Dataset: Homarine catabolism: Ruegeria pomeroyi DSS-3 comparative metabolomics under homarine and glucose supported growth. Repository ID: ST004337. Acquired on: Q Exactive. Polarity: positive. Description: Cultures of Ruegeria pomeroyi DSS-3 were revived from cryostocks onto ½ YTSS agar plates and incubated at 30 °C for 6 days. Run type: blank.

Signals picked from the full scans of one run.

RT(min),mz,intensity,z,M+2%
0.91,133.0635,2.6e4,-,-
0.91,174.1126,1.4e4,-,-
0.93,322.9101,1.3e4,-,-
0.95,288.2897,2.1e4,-,-
0.95,193.1589,1.5e4,-,-
0.96,278.2116,2.0e4,-,-
0.96,319.0547,1.5e4,-,-
0.98,336.3261,3.2e4,-,-
0.98,189.1388,1.9e4,-,-
0.99,91.0508,1.2e5,-,-
1.03,152.0474,3.4e4,-,-
1.03,537.1660,2.3e4,-,-
1.03,162.1278,2.0e4,-,-
1.03,445.1648,1.6e4,-,-
1.03,295.2101,1.3e4,-,-
1.04,216.0667,1.7e4,-,-
1.06,141.0659,1.4e4,-,-
1.08,190.0500,3.6e4,-,-
1.08,332.1623,1.6e4,-,-
1.08,168.1232,1.6e4,-,-
1.09,93.0453,2.9e4,-,-
1.09,104.0374,2.6e4,-,-
1.11,244.2637,3.0e4,-,-
1.11,67.0298,1.9e4,-,-
1.11,367.3320,1.5e4,-,-
1.13,123.0808,2.5e4,-,-
1.13,137.0823,2.3e4,-,-
1.13,275.1754,2.0e4,-,-
1.13,227.1633,1.5e4,-,-
1.13,149.0598,1.3e4,-,-
1.14,244.1908,1.5e4,-,-
1.14,150.1027,1.4e4,-,-
1.16,261.1211,6.6e4,-,-
1.16,106.0530,5.5e4,-,-
1.16,198.1854,2.3e4,-,-
1.17,290.2690,3.8e4,-,-
1.19,426.2154,1.2e5,-,-
1.19,62.9825,6.2e4,-,-
1.20,453.2379,9.4e4,-,-
1.20,694.3278,8.6e4,-,-
1.20,230.2480,8.4e4,-,-
1.20,400.8875,6.6e4,-,-
1.20,161.0963,5.9e4,-,-
1.20,226.1591,5.1e4,-,-
1.22,512.3795,1.0e5,-,-
1.22,672.4913,6.6e4,-,-
1.23,611.3296,1.4e5,-,-
1.23,615.4508,8.1e4,-,-
1.25,681.3454,1.2e5,-,-
1.25,458.2534,1.1e5,-,-
1.25,596.2920,9.9e4,-,-
1.25,175.1231,9.4e4,-,-
1.25,108.0812,8.4e4,-,-
1.25,506.3497,8.2e4,-,-
1.25,451.2365,8.1e4,-,-
1.25,274.2741,7.5e4,-,-
1.26,252.1661,1.1e5,-,-
1.26,656.3492,1.0e5,-,-
1.26,572.4007,7.7e4,-,-
1.28,585.2957,1.4e5,-,-
1.28,674.5048,1.3e5,-,-
1.28,482.3332,1.3e5,-,-
1.28,496.3480,1.2e5,-,-
1.28,446.2925,1.1e5,-,-
1.28,614.3003,1.0e5,-,-
1.28,588.3142,9.9e4,-,-
1.28,418.2316,9.8e4,-,-
1.28,227.3787,9.3e4,-,-
1.28,171.1493,9.2e4,-,-
1.28,424.3055,8.0e4,-,-
1.28,396.3951,7.9e4,-,-
1.28,432.2746,7.2e4,-,-
1.28,374.2712,7.0e4,-,-
1.28,367.2519,6.7e4,-,-
1.30,454.3016,1.3e5,-,-
1.30,643.3268,1.3e5,-,-
1.30,300.7002,1.2e5,-,-
1.30,763.4155,1.2e5,-,-
1.30,460.2534,8.0e4,-,-
1.30,176.1394,7.6e4,-,-
1.30,151.1312,7.0e4,-,-
1.31,600.3216,1.4e5,-,-
1.31,444.2227,1.4e5,-,-
1.31,542.3896,1.3e5,-,-
1.31,698.3590,1.2e5,-,-
1.31,468.3169,1.1e5,-,-
1.31,402.2658,8.1e4,-,-
1.33,473.2647,1.3e5,-,-
1.33,415.2114,1.2e5,-,-
1.33,434.2210,9.6e4,-,-
1.34,397.1472,1.3e5,-,-
1.34,658.2909,1.3e5,-,-
1.34,514.3586,1.3e5,-,-
1.34,512.3438,9.6e4,-,-
1.34,486.3639,7.7e4,-,-
1.34,420.2370,7.6e4,-,-
1.36,375.1653,9.1e4,-,-
1.36,305.2112,9.1e4,-,-
1.36,542.2803,8.4e4,-,-
1.37,454.2548,9.8e4,-,-
1.39,352.2115,1.2e5,-,-
1.39,424.3266,1.1e5,-,-
1.40,448.3080,1.1e5,-,-
1.40,390.2654,1.0e5,-,-
1.40,334.2012,7.5e4,-,-
1.40,366.2277,6.8e4,-,-
1.40,94.0657,6.7e4,-,-
1.40,368.3009,6.0e4,-,-
1.42,330.2067,1.2e5,-,-
1.42,516.3742,1.0e5,-,-
1.42,318.2173,7.6e4,-,-
1.42,382.2220,7.0e4,-,-
1.42,292.1908,6.8e4,-,-
1.42,257.1537,6.2e4,-,-
1.43,271.1693,1.3e5,-,-
1.43,287.1640,1.0e5,-,-
1.43,318.2064,9.5e4,-,-
1.43,470.2240,8.8e4,-,-
1.43,255.1591,8.8e4,-,-
1.43,352.2471,7.8e4,-,-
1.43,360.2382,7.5e4,-,-
1.43,317.1748,7.4e4,-,-
1.43,313.1434,6.9e4,-,-
1.43,277.1797,5.7e4,-,-
1.45,315.1957,1.2e5,-,-
1.45,301.1798,1.2e5,-,-
1.45,60.0582,1.1e5,-,-
1.45,299.1643,9.7e4,-,-
1.45,346.2018,9.2e4,-,-
1.45,300.2171,8.3e4,-,-
1.45,381.2672,8.2e4,-,-
1.45,350.2321,7.6e4,-,-
1.45,329.1745,6.8e4,-,-
1.45,585.2960,6.2e4,-,-
1.45,318.1911,5.9e4,-,-
1.45,141.0006,5.6e4,-,-
1.45,326.2432,5.6e4,-,-
1.45,532.3693,5.3e4,-,-
1.45,502.3587,4.8e4,-,-
1.46,285.1848,1.1e5,-,-
1.46,319.1903,1.1e5,-,-
1.46,269.1538,9.2e4,-,-
1.46,398.2392,6.5e4,-,-
1.46,334.2378,6.4e4,-,-
1.46,360.2536,6.4e4,-,-
1.46,303.1590,6.4e4,-,-
1.46,273.1847,6.1e4,-,-
1.46,313.1786,5.8e4,-,-
1.46,482.2237,5.2e4,-,-
1.46,98.9847,4.8e4,-,-
1.48,396.2596,1.2e5,-,-
1.48,428.2857,8.6e4,-,-
1.48,275.1278,7.7e4,-,-
1.48,228.1497,7.5e4,-,-
1.48,472.3127,7.5e4,-,-
1.48,275.1641,7.4e4,-,-
1.48,75.1005,6.9e4,-,-
1.48,359.2330,6.6e4,-,-
1.48,488.3430,6.1e4,-,-
1.48,380.2429,6.1e4,-,-
1.48,494.2595,5.7e4,-,-
1.48,171.1380,5.2e4,-,-
1.49,458.3328,1.4e5,-,-
1.49,315.1593,9.1e4,-,-
1.49,281.0808,7.9e4,-,-
1.49,356.1916,7.7e4,-,-
1.49,368.2430,6.5e4,-,-
1.49,362.1810,6.4e4,-,-
1.49,414.2694,6.4e4,-,-
1.49,259.1696,6.1e4,-,-
1.49,322.2375,6.0e4,-,-
1.49,497.2591,5.1e4,-,-
1.49,307.1747,5.1e4,-,-
1.49,310.2014,4.8e4,-,-
1.49,249.1850,4.6e4,-,-
1.51,331.1902,8.2e4,-,-
1.51,190.0500,7.5e4,-,-
1.51,628.2811,7.5e4,-,-
1.51,414.3059,7.3e4,-,-
1.51,404.2063,6.2e4,-,-
1.51,340.2699,5.7e4,-,-
1.51,360.1812,5.6e4,-,-
1.51,376.2481,5.2e4,-,-
1.51,412.2546,5.2e4,-,-
1.51,333.2058,5.2e4,-,-
1.52,223.0965,1.2e5,-,-
1.52,426.2332,1.1e5,-,-
1.52,285.1485,1.0e5,-,-
1.52,336.2170,1.0e5,-,-
1.52,294.2062,1.0e5,-,-
1.52,406.2077,7.6e4,-,-
1.52,302.2112,6.6e4,-,-
1.52,235.1692,5.9e4,-,-
1.52,251.1643,5.6e4,-,-
1.52,496.2935,5.0e4,-,-
1.52,360.2176,4.8e4,-,-
1.52,140.0819,4.0e4,-,-
1.54,287.2004,1.2e5,-,-
1.54,100.0479,1.0e5,-,-
1.54,101.0602,8.7e4,-,-
